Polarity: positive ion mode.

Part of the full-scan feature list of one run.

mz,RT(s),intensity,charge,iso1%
221.184,22,6.9e3,-,-
446.899,22,6.0e3,-,-
162.110,22,5.3e3,-,-
566.862,22,4.6e3,-,-
290.149,22,4.3e3,-,-
333.181,22,4.1e3,-,-
345.081,22,4.0e3,-,-
550.882,22,3.2e3,-,-
166.050,22,3.2e3,-,-
283.981,22,1.7e4,-,-
314.109,22,1.5e4,1,14
298.137,22,1.4e4,-,-
333.059,22,1.2e4,-,-
233.062,22,1.0e4,-,-
375.219,22,9.0e3,-,-
431.038,22,8.1e3,-,-
220.066,22,6.7e3,-,-
312.026,22,6.7e3,-,-
365.104,22,6.4e3,-,-
414.816,22,4.3e3,-,-
504.181,22,4.2e3,-,-
359.921,22,3.8e3,-,-
523.849,22,3.5e3,-,-
365.983,22,3.4e3,-,-
268.003,22,3.3e3,-,-
408.048,22,3.2e3,-,-
397.879,22,2.9e3,-,-
90.053,22,1.7e4,-,-
261.100,22,1.3e4,-,-
235.090,22,7.0e3,-,-
539.822,22,5.2e3,-,-
187.071,22,4.9e3,-,-
278.881,22,4.3e3,-,-
382.864,22,3.7e3,-,-
334.006,22,3.6e3,-,-
262.905,22,3.4e3,-,-
518.799,22,2.9e3,-,-
584.165,23,1.0e4,-,-
371.953,23,1.0e4,-,-
349.974,23,8.7e3,-,-
367.061,23,8.4e3,-,-
398.840,23,8.1e3,-,-
227.062,23,8.0e3,-,-
301.071,23,7.6e3,-,-
87.042,23,6.7e3,-,-
512.784,23,6.5e3,-,-
399.045,23,6.3e3,-,-
138.052,23,6.0e3,-,-
392.823,23,4.5e3,-,-
491.914,23,3.4e3,-,-
527.159,23,3.3e3,-,-
730.247,23,3.3e3,-,-
376.849,23,3.3e3,-,-
528.756,23,3.3e3,-,-
632.741,23,2.9e3,-,-
568.186,23,1.9e4,1,20
70.063,23,1.1e4,-,-
450.158,23,1.1e4,1,17
200.021,23,8.9e3,-,-
366.139,23,5.3e3,-,-
466.131,23,5.1e3,-,-
387.922,23,4.5e3,-,-
428.176,23,3.9e3,-,-
377.020,23,3.3e3,-,-
315.059,23,1.9e4,-,-
231.098,23,9.9e3,-,-
201.085,23,7.0e3,-,-
337.041,23,4.4e3,-,-
318.124,23,3.6e3,-,-
305.150,23,3.4e3,-,-
213.087,23,3.0e3,-,-
296.099,23,3.0e3,-,-
219.132,24,1.9e4,-,-
245.112,24,1.8e4,-,-
229.118,24,1.6e4,-,-
228.097,24,1.4e4,-,-
188.127,24,1.3e4,-,-
547.286,24,1.0e4,1,24
187.107,24,9.4e3,-,-
173.091,24,8.9e3,-,-
275.933,24,7.5e3,-,-
246.180,24,7.4e3,-,-
387.192,24,6.7e3,-,-
300.192,24,6.3e3,-,-
413.030,24,5.2e3,-,-
332.884,24,4.9e3,-,-
484.279,24,4.8e3,-,-
209.055,24,4.8e3,-,-
334.125,24,4.7e3,-,-
657.241,24,4.2e3,-,-
320.107,24,4.0e3,-,-
190.106,24,3.9e3,-,-
194.048,24,3.8e3,-,-
174.085,24,3.8e3,-,-
140.068,24,3.1e3,-,-
259.958,24,3.1e3,-,-
288.204,24,8.7e3,-,-
381.010,24,7.4e3,-,-
139.049,24,7.1e3,-,-
234.908,24,6.1e3,-,-
223.962,24,3.4e3,-,-
192.158,24,3.4e3,-,-
126.089,24,3.0e3,-,-
275.134,24,1.8e4,-,-
283.985,24,1.2e4,-,-
212.062,24,1.0e4,-,-
205.098,24,8.1e3,-,-
238.033,24,3.7e3,-,-
211.104,24,3.4e3,-,-
170.041,25,4.2e3,-,-
373.965,25,3.9e3,-,-
402.991,25,3.1e3,-,-
430.086,25,2.9e3,-,-
371.089,25,1.1e4,-,-
351.989,25,7.9e3,-,-
390.192,25,6.4e3,-,-
291.122,25,5.7e3,-,-
419.910,25,4.8e3,-,-
319.116,25,4.5e3,-,-
157.077,25,4.0e3,-,-
401.062,25,3.9e3,-,-
393.070,25,3.8e3,-,-
321.935,25,3.6e3,-,-
295.038,25,3.1e3,-,-
273.112,25,1.0e4,-,-
303.085,25,9.3e3,-,-
325.067,25,3.1e3,-,-
147.112,26,1.5e4,-,-
261.948,26,3.1e3,-,-
313.049,27,3.8e3,-,-
241.029,27,3.6e3,-,-
161.978,27,6.8e3,-,-
186.005,27,3.5e3,-,-
268.982,27,3.2e3,-,-
152.995,27,2.9e3,-,-
193.928,27,7.3e3,1,9
204.993,27,6.4e3,-,-
217.014,27,3.7e3,-,-
179.989,27,4.4e3,-,-
218.151,27,3.7e3,-,-
316.993,27,2.9e3,-,-
115.048,28,8.1e3,-,-
207.986,28,3.5e3,-,-
218.983,28,1.0e4,-,-
298.040,28,3.2e3,-,-
195.967,29,1.8e4,-,-
207.982,29,3.2e3,-,-
172.973,29,3.5e3,-,-
139.985,29,3.2e3,-,-
267.109,29,7.7e3,1,16
150.075,30,9.7e3,-,-
128.017,30,6.0e3,-,-
142.973,30,4.0e3,-,-
159.967,30,3.9e3,-,-
154.988,30,3.3e3,-,-
266.888,30,3.2e3,-,-
277.103,31,1.3e4,-,-
160.132,31,5.2e3,-,-
280.097,31,1.5e4,-,-
187.062,31,3.8e3,-,-
285.988,31,3.0e3,-,-
390.190,32,1.9e4,1,17
319.119,32,1.3e4,-,-
303.084,32,7.5e3,-,-
393.069,32,4.6e3,-,-
172.095,32,3.5e3,-,-
326.004,32,2.9e3,-,-
254.007,32,1.3e4,-,-
291.122,32,1.1e4,-,-
428.136,32,5.7e3,-,-
374.215,32,3.4e3,-,-
405.997,32,2.9e3,-,-
209.057,32,1.5e4,-,-
329.028,32,1.3e4,-,-
274.188,32,1.3e4,-,-
217.014,32,1.2e4,-,-
186.113,32,1.1e4,-,-
211.105,32,1.1e4,-,-
183.026,32,1.0e4,-,-
205.101,32,9.1e3,-,-
297.068,32,8.4e3,-,-
245.077,32,7.9e3,-,-
214.975,32,6.9e3,-,-
300.191,32,6.5e3,-,-
126.093,32,5.2e3,-,-
425.102,32,5.1e3,-,-
256.001,32,4.4e3,-,-
163.544,32,4.4e3,-,-
368.043,32,4.2e3,-,-
140.067,32,3.4e3,-,-
315.166,32,3.1e3,-,-
212.035,33,1.6e4,-,-
289.035,33,1.6e4,-,-
361.184,33,1.5e4,1,18
283.034,33,1.4e4,-,-
365.016,33,1.4e4,-,-
380.996,33,1.1e4,-,-
395.021,33,1.0e4,-,-
357.072,33,9.8e3,-,-
113.036,33,9.8e3,-,-
